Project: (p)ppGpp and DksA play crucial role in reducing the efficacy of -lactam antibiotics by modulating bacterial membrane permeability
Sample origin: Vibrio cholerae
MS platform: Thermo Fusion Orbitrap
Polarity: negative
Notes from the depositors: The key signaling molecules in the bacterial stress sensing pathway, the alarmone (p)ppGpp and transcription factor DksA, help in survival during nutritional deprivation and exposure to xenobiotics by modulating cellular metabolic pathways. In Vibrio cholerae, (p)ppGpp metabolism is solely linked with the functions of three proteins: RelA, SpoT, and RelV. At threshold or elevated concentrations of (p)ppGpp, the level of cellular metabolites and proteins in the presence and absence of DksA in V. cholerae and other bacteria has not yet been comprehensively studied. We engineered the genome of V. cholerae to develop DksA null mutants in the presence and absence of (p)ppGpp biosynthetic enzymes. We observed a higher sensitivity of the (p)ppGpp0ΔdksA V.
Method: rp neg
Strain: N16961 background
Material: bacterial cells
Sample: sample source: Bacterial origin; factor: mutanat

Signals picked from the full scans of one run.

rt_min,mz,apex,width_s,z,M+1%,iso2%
0.82,873.2736,2.1e4,11,-,-,-
0.82,334.1259,2.0e4,5,-,-,-
0.82,199.8735,1.7e4,5,-,-,-
0.82,166.9750,1.7e4,7,-,-,-
0.82,576.0754,1.5e4,7,-,-,-
0.82,177.0041,1.5e4,5,-,-,-
0.82,343.9951,1.4e4,11,-,-,-
0.82,646.9528,1.1e4,9,-,-,-
0.82,556.0491,9.5e3,9,-,-,-
0.82,640.0680,8.9e3,9,-,-,-
0.82,231.8634,8.9e3,14,-,-,-
0.82,368.9996,8.0e3,41,-,-,-
0.82,213.8733,5.3e3,30,-,-,-
0.85,380.9873,3.3e4,7,-,-,-
0.85,127.8701,3.2e4,18,-,-,-
0.85,114.9339,2.8e4,113,-,-,-
0.85,199.0013,2.6e4,7,-,-,-
0.85,203.8444,2.5e4,18,-,-,-
0.85,588.0754,2.3e4,11,-,-,-
0.85,119.0348,2.3e4,12,-,-,-
0.85,610.9762,2.3e4,18,-,-,-
0.85,390.0323,2.0e4,9,-,-,-
0.85,524.9394,2.0e4,21,-,-,-
0.85,590.0800,1.9e4,9,-,-,-
0.85,130.9440,1.7e4,23,-,-,-
0.85,243.0278,1.4e4,9,-,-,-
0.85,211.8309,1.2e4,18,-,-,-
0.85,124.8944,1.1e4,18,-,-,-
0.85,91.0138,9.8e3,11,-,-,-
0.85,159.8600,9.3e3,16,-,-,-
0.85,279.7673,8.8e3,14,-,-,-
0.85,658.9864,8.7e3,14,-,-,-
0.85,422.9543,8.7e3,7,-,-,-
0.85,277.7702,7.5e3,16,-,-,-
0.85,172.8712,6.1e3,12,-,-,-
0.85,126.8899,4.5e3,14,-,-,-
0.88,293.8560,2.8e4,9,-,-,-
0.88,243.8207,2.6e4,5,-,-,-
0.88,295.8529,2.4e4,9,-,-,-
0.88,170.8708,1.9e4,19,-,-,-
0.88,179.8419,1.8e4,19,-,-,-
0.88,216.8220,1.6e4,9,-,-,-
0.88,165.8439,1.6e4,18,-,-,-
0.88,122.8940,1.4e4,25,-,-,-
0.88,172.8678,1.3e4,12,-,-,-
0.88,200.8511,1.3e4,7,-,-,-
0.88,178.8804,1.3e4,7,-,-,-
0.88,166.9243,9.0e3,16,-,-,-
0.88,128.8779,7.1e3,18,-,-,-
0.88,126.8809,6.9e3,27,-,-,-
0.88,514.9107,6.8e3,7,-,-,-
0.88,138.8899,5.7e3,21,-,-,-
0.88,213.8894,5.0e3,7,-,-,-
0.91,289.0180,3.1e4,9,-,-,-
0.91,180.8996,2.6e4,23,-,-,-
0.91,164.9272,2.5e4,25,-,-,-
0.91,230.8432,2.0e4,9,-,-,-
0.91,185.8454,1.9e4,7,-,-,-
0.91,212.9549,1.6e4,7,-,-,-
0.91,155.8740,1.5e4,16,-,-,-
0.91,177.9128,1.3e4,18,-,-,-
0.91,182.9000,1.3e4,11,-,-,-
0.91,219.8627,1.2e4,18,-,-,-
0.91,182.8967,1.1e4,18,-,-,-
0.91,189.8707,1.1e4,19,-,-,-
0.91,202.9778,9.6e3,9,-,-,-
0.91,148.9496,7.5e3,23,-,-,-
0.91,124.8911,6.0e3,23,-,-,-
0.91,714.0682,5.7e3,7,-,-,-
0.91,138.8914,4.8e3,14,-,-,-
0.91,245.8363,4.3e3,7,-,-,-
0.94,265.8511,3.3e4,23,-,-,-
0.94,164.9570,2.7e4,50,-,-,-
0.94,280.8256,2.3e4,11,-,-,-
0.94,256.8221,1.8e4,18,-,-,-
0.94,253.8269,1.8e4,18,-,-,-
0.94,199.0377,1.7e4,11,-,-,-
0.94,187.8736,1.7e4,21,-,-,-
0.94,360.9709,1.5e4,58,-,-,-
0.94,136.9097,1.2e4,27,-,-,-
0.94,232.8587,1.1e4,21,-,-,-
0.94,137.8989,1.1e4,81,-,-,-
0.94,141.8680,9.5e3,25,-,-,-
0.94,223.8395,9.0e3,9,-,-,-
0.94,536.8230,7.5e3,48,-,-,-
0.94,157.8723,7.5e3,14,-,-,-
0.94,281.9139,6.9e3,9,-,-,-
0.94,185.8656,6.5e3,14,-,-,-
0.94,159.8786,6.2e3,73,-,-,-
0.94,252.9638,6.2e3,7,-,-,-
0.94,172.0727,5.9e3,11,-,-,-
0.94,181.9472,5.6e3,62,-,-,-
0.94,410.0275,5.0e3,37,-,-,-
0.94,282.8225,4.6e3,9,-,-,-
0.94,73.9704,3.9e3,16,-,-,-
0.97,201.0017,3.3e4,12,-,-,-
0.97,187.9418,3.2e4,60,-,-,-
0.97,232.9394,2.6e4,12,-,-,-
0.97,222.9837,2.2e4,9,-,-,-
0.97,258.8191,2.1e4,14,-,-,-
